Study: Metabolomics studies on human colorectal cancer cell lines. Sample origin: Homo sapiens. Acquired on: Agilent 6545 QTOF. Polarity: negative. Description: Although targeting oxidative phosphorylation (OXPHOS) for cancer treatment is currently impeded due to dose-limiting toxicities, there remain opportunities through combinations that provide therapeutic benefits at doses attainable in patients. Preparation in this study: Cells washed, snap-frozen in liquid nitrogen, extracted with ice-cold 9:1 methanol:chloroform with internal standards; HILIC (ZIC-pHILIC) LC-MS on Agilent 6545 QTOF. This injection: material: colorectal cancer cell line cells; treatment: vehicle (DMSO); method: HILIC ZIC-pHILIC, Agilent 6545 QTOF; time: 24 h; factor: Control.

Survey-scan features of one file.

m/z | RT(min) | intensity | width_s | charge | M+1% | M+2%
397.864 | 27.81 | 2.0e3 | 39 | - | - | -
240.160 | 27.84 | 3.1e3 | 57 | - | - | -
311.909 | 27.85 | 2.0e3 | 24 | - | - | -
326.036 | 27.88 | 2.8e3 | 5 | - | - | -
352.868 | 27.88 | 2.7e3 | 47 | - | - | -
288.948 | 27.89 | 4.2e3 | 80 | - | - | -
489.090 | 27.90 | 2.2e3 | 26 | 1 | 43 | 46
224.021 | 27.92 | 2.2e3 | 27 | - | - | -
352.857 | 27.93 | 2.6e3 | 4 | - | - | -
335.041 | 27.94 | 2.7e3 | 19 | 2 | 42 | -
242.979 | 27.94 | 1.9e3 | 41 | - | - | -
418.099 | 27.96 | 2.6e3 | 7 | - | - | -
257.924 | 27.97 | 2.7e3 | 79 | - | - | -
366.926 | 27.97 | 2.0e3 | 44 | - | - | -
489.066 | 27.98 | 4.4e3 | 58 | - | - | -
396.886 | 27.98 | 2.1e3 | 3 | - | - | -
294.895 | 27.99 | 4.2e3 | 24 | - | - | -
146.040 | 27.99 | 3.8e3 | 271 | - | - | -
414.873 | 27.99 | 2.2e3 | 14 | - | - | -
171.012 | 28.00 | 3.9e3 | 87 | - | - | -
188.092 | 28.01 | 3.7e3 | 53 | - | - | -
188.109 | 28.01 | 2.0e3 | 24 | - | - | -
304.043 | 28.01 | 1.9e3 | 9 | - | - | -
352.857 | 28.02 | 2.6e3 | 4 | - | - | -
138.938 | 28.02 | 2.3e3 | 23 | - | - | -
352.860 | 28.03 | 2.8e3 | 16 | - | - | -
240.142 | 28.06 | 2.9e3 | 44 | - | - | -
325.046 | 28.06 | 2.0e3 | 72 | - | - | -
294.890 | 28.08 | 4.2e3 | 10 | - | - | -
240.160 | 28.10 | 3.3e3 | 39 | - | - | -
326.036 | 28.10 | 3.2e3 | 5 | - | - | -
196.920 | 28.10 | 2.4e3 | 9 | - | - | -
239.157 | 28.11 | 8.5e3 | 129 | - | - | -
120.053 | 28.11 | 4.5e3 | 8 | - | - | -
418.098 | 28.11 | 2.6e3 | 3 | - | - | -
156.959 | 28.12 | 5.0e3 | 7 | - | - | -
312.902 | 28.12 | 2.1e3 | 10 | - | - | -
489.091 | 28.12 | 2.1e3 | 8 | - | - | -
485.903 | 28.15 | 2.6e3 | 7 | - | - | -
189.034 | 28.17 | 3.4e3 | 6 | - | - | -
